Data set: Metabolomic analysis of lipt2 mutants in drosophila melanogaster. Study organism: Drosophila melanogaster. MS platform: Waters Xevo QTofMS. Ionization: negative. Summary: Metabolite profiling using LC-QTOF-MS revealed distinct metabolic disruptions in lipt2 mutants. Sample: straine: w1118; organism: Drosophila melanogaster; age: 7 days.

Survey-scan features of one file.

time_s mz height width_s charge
396 190.970 1.0e1 8 -
397 193.072 2.3e1 6 -
397 120.928 6.1e0 3 -
397 117.018 1.8e1 5 -
397 114.017 6.1e0 6 -
398 87.044 1.8e1 20 -
398 159.174 4.1e0 4 -
399 130.941 1.6e1 11 -
400 228.043 1.9e1 4 -
400 110.896 1.6e1 10 -
400 192.960 7.8e0 17 -
400 134.893 1.1e1 7 -
400 102.958 1.1e1 6 -
400 131.036 6.1e0 6 -
402 78.034 3.0e0 6 -
403 122.022 2.7e1 6 -
403 157.992 2.0e1 20 -
403 113.021 1.7e1 6 -
403 61.017 3.0e0 6 -
404 201.953 5.1e0 8 -
404 181.068 2.0e1 24 -
404 218.008 9.1e0 8 -
404 78.034 3.0e0 6 -
404 183.026 2.0e0 6 -
405 101.026 2.0e1 4 -
405 220.961 7.1e0 6 -
405 103.040 6.1e0 6 -
405 60.020 5.1e0 6 -
406 116.969 1.5e1 10 -
406 144.974 1.0e1 9 -
406 120.925 6.1e0 16 -
407 192.061 2.5e1 6 -
407 228.050 6.0e0 4 -
407 108.899 1.8e1 6 -
407 112.041 1.7e1 7 -
407 73.027 5.1e0 11 -
407 155.072 4.0e0 4 -
408 112.985 2.4e1 16 -
408 87.007 1.1e1 16 -
408 120.925 6.1e0 16 -
408 136.890 4.1e0 4 -
409 130.944 2.3e1 13 -
409 102.956 1.2e1 8 -
409 110.900 1.7e1 17 -
409 160.930 1.1e1 6 -
410 108.902 2.7e1 18 -
410 142.018 1.4e1 15 -
410 92.925 8.1e0 7 -
411 118.930 2.0e1 11 -
411 316.884 5.1e0 5 -
411 200.100 1.5e1 7 -
411 160.000 5.1e0 4 -
412 100.934 2.4e1 11 -
412 116.972 1.7e1 6 -
412 94.922 7.1e0 8 -
412 322.943 2.0e0 5 -
412 231.985 2.0e0 6 -
413 136.893 9.1e0 4 -
413 336.957 6.9e0 11 -
413 104.952 4.1e0 4 -
414 99.043 1.4e1 11 -
414 120.929 5.1e0 6 -
414 134.896 2.0e1 6 -
415 99.008 5.4e0 4 -
416 404.012 2.0e1 3 -
416 807.001 1.1e1 5 -
416 805.992 6.1e0 5 -
416 73.027 4.1e0 4 -
416 300.942 3.0e0 4 -
416 789.020 1.1e1 5 -
417 445.027 2.3e1 5 -
417 202.088 1.1e1 5 -
417 116.926 1.0e1 13 -
417 384.013 8.1e0 6 -
418 421.987 2.6e1 6 -
418 805.002 2.0e1 4 -
418 101.934 3.0e0 8 -
418 96.970 6.1e0 6 -
418 808.030 2.0e0 5 -
419 200.095 1.8e1 7 -
419 74.940 9.1e0 8 -
420 87.044 2.4e1 16 -
420 202.985 2.0e1 13 -
420 202.091 1.4e1 4 -
420 144.973 1.0e1 13 -
420 71.013 5.1e0 9 -
421 143.980 4.1e0 6 -
421 112.036 1.0e1 8 -
421 87.008 1.0e1 5 -
421 92.927 8.1e0 8 -
421 160.936 4.9e0 4 -
422 102.958 6.1e0 6 -
423 118.931 2.0e1 5 -
423 96.970 6.1e0 6 -
423 172.837 4.8e0 9 -
423 116.970 1.8e1 26 -
423 134.945 1.3e1 6 -
423 240.960 8.5e0 4 -
423 127.079 5.1e0 4 -
424 132.946 3.0e1 8 -
424 200.097 1.9e1 15 -
424 99.043 1.1e1 7 -
424 195.810 1.1e1 8 -
424 202.096 8.2e0 6 -
424 219.044 8.1e0 13 -
425 128.957 2.9e1 13 -
425 100.933 2.6e1 10 -
425 130.942 2.3e1 14 -
425 112.983 2.1e1 11 -
425 142.016 1.5e1 6 -
425 136.893 9.4e0 6 -
425 153.867 5.1e0 4 -
425 182.837 3.0e0 4 -
425 108.903 2.3e1 6 -
425 134.940 1.2e1 4 -
425 228.163 1.0e1 15 -
425 352.945 6.1e0 13 -
426 119.031 2.2e1 6 -
427 101.935 4.1e0 13 -
427 97.067 2.0e0 6 -
428 112.038 1.6e1 10 -
429 71.016 5.1e0 10 -
430 88.040 2.1e1 6 -
430 269.956 6.1e0 5 -
431 192.960 5.1e0 10 -
432 202.979 1.4e1 6 -
432 197.026 5.1e0 6 -
432 233.996 3.2e0 7 -
433 119.034 2.1e1 15 -
433 117.018 1.4e1 6 -
433 156.099 6.1e0 4 -
433 347.058 5.1e0 6 -
433 92.922 4.1e0 5 -
434 284.991 2.0e0 6 -
435 87.045 2.4e1 9 -
435 94.925 7.1e0 4 -
435 181.069 2.4e1 20 -
435 134.944 1.5e1 8 -
435 92.926 8.1e0 5 -
435 60.017 5.1e0 10 -
435 160.069 2.0e0 8 -
436 128.959 2.9e1 6 -
436 346.062 2.3e1 6 -
436 110.898 1.9e1 8 -
436 118.926 1.8e1 5 -
436 234.974 4.1e0 6 -
436 158.576 3.0e0 5 -
437 128.955 2.1e1 11 -
437 120.928 7.1e0 8 -
437 172.830 5.1e0 9 -
437 116.927 9.1e0 15 -
437 135.898 3.0e0 4 -
437 398.939 2.0e0 8 -
438 125.028 1.3e1 7 -
438 71.011 4.1e0 8 -
438 312.939 3.0e0 5 -
439 186.075 1.7e1 5 -
439 142.018 1.3e1 5 -
439 192.955 7.1e0 11 -
440 157.994 2.7e1 55 -
440 132.944 2.2e1 7 -
440 170.043 1.0e1 5 -
442 173.039 4.1e0 4 -
442 158.200 3.0e0 3 -
442 313.017 2.2e1 4 -
442 218.946 1.9e1 8 -
442 136.890 1.8e1 4 -
442 404.913 9.1e0 4 -
442 151.019 3.0e0 6 -
443 366.951 3.0e1 6 -
444 134.895 2.7e1 6 -
444 256.904 1.9e1 5 -
444 264.977 1.6e1 4 -
444 73.028 9.1e0 6 -
444 170.833 5.1e0 6 -
444 174.035 7.1e0 6 -
444 99.006 7.1e0 6 -
445 399.042 2.3e1 7 -
446 112.984 3.1e1 10 -
446 119.030 2.4e1 5 -
446 200.094 1.6e1 8 -
446 220.942 7.1e0 8 -
446 194.092 4.1e0 6 -
446 61.018 3.0e0 10 -
447 88.039 1.5e1 6 -
447 147.067 1.1e1 6 -
447 161.082 1.0e1 4 -
447 118.971 1.0e1 9 -
448 134.946 1.4e1 7 -
448 89.025 1.3e1 13 -
448 228.161 9.1e0 7 -
448 60.017 5.1e0 8 -
448 68.993 3.0e0 4 -
449 132.946 3.0e1 13 -
449 118.926 2.2e1 11 -
449 150.977 1.6e1 8 -
449 110.900 1.5e1 4 -
449 153.869 9.1e0 7 -
449 156.101 3.0e0 7 -
450 190.930 7.1e0 6 -
451 201.023 5.7e0 6 -
451 202.092 1.5e1 14 -
451 99.042 6.9e0 7 -
451 73.032 3.0e0 7 -
452 181.071 1.8e1 11 -
452 120.925 1.1e1 8 -
452 198.961 8.3e0 6 -
453 200.096 1.8e1 9 -
453 136.893 1.1e1 6 -
453 219.040 6.1e0 6 -
453 228.154 5.1e0 7 -
453 171.065 1.3e1 6 -
453 172.830 5.9e0 3 -
453 434.950 5.1e0 2 -
453 131.946 4.1e0 6 -
453 223.016 2.0e0 4 -
454 145.050 1.4e1 5 -
454 116.428 3.0e0 4 -
455 160.939 8.1e0 5 -
455 284.991 3.0e0 5 -
456 178.949 5.1e0 4 -
456 143.975 5.1e0 13 -
456 132.943 2.5e1 5 -
456 197.808 2.1e1 7 -
456 102.959 9.4e0 8 -
456 120.032 4.1e0 6 -
457 130.941 2.7e1 5 -
457 118.966 8.1e0 15 -
457 131.035 6.1e0 6 -
458 119.033 2.8e1 20 -
458 89.023 1.4e1 15 -
458 83.051 5.1e0 6 -
458 200.100 1.7e1 5 -
458 188.970 5.1e0 4 -
459 92.923 5.1e0 4 -
459 172.829 5.1e0 8 -
459 104.953 3.0e0 12 -
460 154.996 4.1e0 5 -
460 127.041 1.6e1 3 -
461 246.061 2.0e1 6 -
462 610.030 7.1e0 5 -
462 100.017 4.1e0 4 -
462 105.022 4.1e0 3 -
463 134.892 2.2e1 4 -
463 157.989 2.1e1 8 -
463 161.083 1.3e1 9 -
463 284.014 1.2e1 7 -
463 116.926 8.2e0 6 -
464 200.095 2.0e1 6 -
464 201.029 8.1e0 5 -
464 60.015 6.1e0 10 -
465 102.952 1.0e1 6 -
465 94.923 7.6e0 12 -
465 113.025 4.1e0 6 -
465 181.067 2.2e1 11 -
466 254.966 8.1e0 14 -
466 68.050 4.1e0 3 -
467 132.947 2.7e1 20 -
467 87.005 9.8e0 11 -
467 128.958 2.8e1 41 -
467 202.089 1.6e1 6 -
467 134.943 1.1e1 11 -
467 129.010 6.1e0 6 -
467 103.000 2.0e0 6 -
468 124.005 3.1e1 4 -
468 200.099 1.9e1 5 -
468 145.047 1.0e1 4 -
468 120.932 9.1e0 5 -
468 61.019 4.1e0 8 -
468 201.807 4.1e0 6 -
470 170.897 1.4e1 6 -
470 236.975 3.0e0 3 -
470 104.953 3.0e0 8 -
471 110.021 8.1e0 5 -
471 228.848 4.1e0 4 -
472 180.923 6.1e0 7 -
472 83.050 5.1e0 4 -
472 133.013 1.6e1 11 -
472 765.957 6.1e0 4 -
473 200.094 2.3e1 4 -
473 194.040 1.0e1 3 -
474 112.981 1.9e1 6 -
474 199.803 2.9e1 7 -
474 110.897 1.4e1 8 -
474 142.020 1.1e1 8 -
474 92.930 5.8e0 6 -
474 182.076 3.0e0 5 -
474 104.953 3.0e0 8 -
475 127.041 1.2e1 10 -
476 280.133 2.0e1 5 -
476 94.927 6.1e0 6 -
477 112.985 2.1e1 23 -
477 134.896 1.9e1 6 -
477 173.042 8.1e0 5 -
477 60.017 8.3e0 11 -
478 184.062 1.1e1 4 -
478 116.927 1.0e1 11 -
478 112.039 9.7e0 20 -
479 92.926 7.1e0 4 -
479 147.064 4.1e0 6 -
479 180.855 3.0e0 6 -
479 370.114 2.0e0 5 -
480 108.901 2.7e1 66 -
480 729.098 1.3e1 6 -
480 202.088 1.0e1 3 -
480 147.026 8.1e0 4 -
481 130.941 3.0e1 6 -
481 110.902 1.8e1 6 -
481 134.891 1.4e1 6 -
481 74.944 9.1e0 8 -
481 125.037 8.1e0 6 -
481 249.013 2.0e0 11 -
482 89.027 1.5e1 6 -
482 92.928 1.0e1 6 -
482 143.977 9.1e0 6 -
482 115.002 8.8e0 13 -
483 280.134 2.1e1 7 -
483 118.968 1.1e1 8 -
483 74.939 8.9e0 11 -
483 338.997 3.0e0 5 -
484 60.021 6.1e0 3 -
484 104.951 6.1e0 3 -
484 118.930 2.1e1 25 -
484 282.126 1.4e1 5 -
484 101.936 4.1e0 6 -
484 156.103 3.0e0 11 -
485 130.947 2.9e1 6 -
485 181.068 2.0e1 24 -
485 134.943 1.4e1 12 -
485 350.053 9.3e0 8 -
485 223.026 7.1e0 5 -
485 216.914 5.5e0 9 -
485 101.020 5.1e0 4 -
486 202.988 1.8e1 7 -
486 350.043 1.7e1 10 -
486 298.030 7.1e0 4 -
486 161.082 4.1e0 6 -
486 142.025 1.5e1 10 -
486 121.030 3.0e0 7 -
487 120.925 1.3e1 11 -
488 110.899 2.1e1 10 -
488 117.021 1.1e1 17 -
488 110.027 3.0e0 4 -
488 322.946 3.0e0 10 -
488 144.969 1.2e1 8 -
488 158.286 3.4e0 3 -
488 181.827 3.0e0 2 -
489 94.928 7.1e0 5 -
489 201.106 5.1e0 7 -
490 128.961 2.0e1 6 -
491 257.814 3.0e0 8 -
491 199.806 2.1e1 13 -
491 116.974 1.7e1 14 -
491 89.022 1.3e1 6 -
491 206.088 9.1e0 5 -
492 112.038 8.1e0 7 -
492 94.924 7.1e0 8 -
492 74.936 6.1e0 6 -
492 101.021 6.1e0 6 -
492 68.051 4.3e0 6 -
492 194.096 3.0e0 6 -
493 111.008 6.1e0 5 -
493 143.972 6.1e0 6 -
493 604.988 5.9e0 6 -
493 109.044 4.1e0 5 -
493 60.020 7.1e0 4 -
495 85.029 2.4e1 21 -
495 604.016 1.2e1 8 -
495 191.092 1.3e1 6 -
495 120.928 1.0e1 10 -
495 99.044 6.1e0 8 -
495 221.853 2.0e0 6 -
496 97.065 2.0e0 6 -
498 119.033 2.3e1 22 -
498 156.109 2.0e0 4 -
498 181.074 2.0e1 4 -
498 130.942 1.9e1 5 -
498 142.018 1.7e1 20 -
498 200.096 1.6e1 16 -
498 134.943 1.6e1 15 -
498 127.044 8.2e0 7 -
498 147.062 8.1e0 5 -
498 112.041 4.1e0 6 -
499 175.021 3.0e1 6 -
499 298.913 3.0e0 4 -
500 87.008 2.5e1 7 -
500 128.958 1.9e1 9 -
500 92.927 7.1e0 6 -
500 91.006 6.1e0 2 -
500 248.022 6.1e0 5 -
500 160.849 5.1e0 6 -
501 197.810 2.1e1 6 -
501 202.094 1.7e1 13 -
501 133.013 1.4e1 6 -
501 282.128 1.2e1 7 -
501 191.015 6.2e0 4 -
502 195.808 1.9e1 3 -
502 184.057 1.3e1 6 -
502 73.031 3.0e0 6 -
502 99.048 3.0e0 5 -
